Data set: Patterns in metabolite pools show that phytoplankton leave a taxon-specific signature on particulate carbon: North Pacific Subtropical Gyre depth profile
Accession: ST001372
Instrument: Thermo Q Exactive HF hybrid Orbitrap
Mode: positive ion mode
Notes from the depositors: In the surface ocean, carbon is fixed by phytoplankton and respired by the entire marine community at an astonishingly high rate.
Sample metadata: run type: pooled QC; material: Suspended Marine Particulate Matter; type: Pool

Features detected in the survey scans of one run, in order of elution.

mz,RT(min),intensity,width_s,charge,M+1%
199.988,7.47,2.7e5,3,-,-
216.096,7.47,4.7e4,22,-,-
91.030,7.47,4.5e4,27,-,-
316.227,7.48,3.4e4,3,-,-
260.114,7.48,3.4e4,7,-,-
141.984,7.48,2.9e4,2,-,-
99.014,7.48,2.5e4,6,-,-
199.566,7.48,7.9e4,5,-,-
220.079,7.48,4.1e4,6,-,-
246.243,7.49,3.4e4,21,-,-
196.170,7.50,2.5e5,3,1,10
201.131,7.50,4.1e4,16,-,-
141.984,7.50,2.5e4,4,-,-
286.157,7.52,3.8e4,3,-,-
197.020,7.52,2.2e4,7,-,-
123.046,7.53,2.0e4,4,-,-
111.021,7.54,2.3e5,8,-,-
188.564,7.55,7.3e4,7,-,-
143.011,7.56,4.9e4,300,-,-
484.270,7.58,5.0e4,3,1,42
163.112,7.58,4.3e4,3,-,-
191.107,7.58,4.3e4,3,-,-
123.046,7.58,2.2e4,7,-,-
568.297,7.59,2.9e5,3,1,30
573.253,7.59,1.8e5,3,1,28
209.117,7.59,4.3e4,4,-,-
141.984,7.59,2.5e4,3,-,-
111.522,7.59,2.4e4,12,-,-
551.271,7.60,8.0e4,3,1,30
596.329,7.60,2.3e4,2,-,-
111.021,7.61,2.3e5,5,-,-
141.984,7.62,2.4e4,2,-,-
198.185,7.65,3.1e5,3,1,12
141.984,7.66,2.1e4,2,-,-
183.989,7.67,2.7e4,16,-,-
123.046,7.68,2.2e4,2,-,-
353.211,7.69,7.5e4,3,1,25
399.217,7.69,5.2e4,3,1,27
269.117,7.69,2.9e4,3,2,43
111.021,7.69,2.0e5,2,-,-
417.228,7.69,1.7e5,2,1,24
371.222,7.69,7.0e4,3,1,24
188.564,7.71,8.1e4,5,-,-
99.014,7.71,2.4e4,21,-,-
302.233,7.71,2.4e4,3,-,-
199.988,7.72,2.7e5,4,-,-
200.008,7.72,3.9e4,349,-,-
109.029,7.73,5.2e4,2,-,-
382.244,7.73,4.1e4,12,-,-
316.227,7.73,4.0e4,3,-,-
370.067,7.73,3.8e4,4,-,-
141.984,7.73,2.7e4,6,-,-
262.050,7.73,2.6e4,5,-,-
123.046,7.73,2.3e4,4,-,-
278.027,7.74,3.0e5,5,1,10
196.048,7.74,2.8e5,4,2,15
208.575,7.74,1.7e5,5,2,18
319.054,7.74,1.3e5,5,1,14
274.090,7.74,1.3e5,3,2,24
294.000,7.74,9.9e4,4,1,11
339.069,7.74,7.0e4,4,-,-
176.554,7.74,6.2e4,4,-,-
195.550,7.74,3.6e4,4,-,-
160.031,7.74,2.0e4,3,-,-
372.064,7.74,2.0e4,4,-,-
180.073,7.75,7.0e4,4,-,-
189.060,7.75,5.4e4,4,-,-
253.577,7.75,2.0e4,3,-,-
167.549,7.75,6.0e4,5,-,-
450.249,7.75,5.1e4,3,1,19
433.223,7.75,4.6e4,3,1,24
415.212,7.75,2.1e4,3,-,-
141.047,7.77,9.0e4,2,-,-
111.044,7.77,6.2e4,3,-,-
289.144,7.77,5.3e4,3,1,20
216.096,7.77,4.7e4,13,-,-
183.989,7.77,3.6e4,12,-,-
126.055,7.77,2.4e4,2,-,-
158.981,7.79,2.4e4,230,-,-
589.303,7.80,2.4e4,3,1,51
156.991,7.80,1.0e5,20,-,-
216.095,7.80,3.9e4,26,-,-
276.015,7.81,3.5e4,11,-,-
251.201,7.81,3.4e4,5,-,-
309.131,7.82,1.4e5,3,1,16
113.060,7.82,7.0e4,5,-,-
304.176,7.82,4.7e4,3,-,-
91.030,7.82,4.3e4,11,-,-
293.157,7.82,3.7e4,3,-,-
332.207,7.82,2.4e4,3,-,-
197.020,7.83,2.2e4,17,-,-
199.988,7.84,2.6e5,7,-,-
620.264,7.84,2.3e4,2,-,-
387.199,7.84,2.2e4,12,-,-
111.021,7.85,2.3e5,8,-,-
225.055,7.85,3.1e4,3,-,-
123.046,7.86,2.2e4,9,-,-
217.105,7.87,6.4e4,249,-,-
349.201,7.88,2.6e4,4,-,-
268.064,7.88,2.0e4,23,-,-
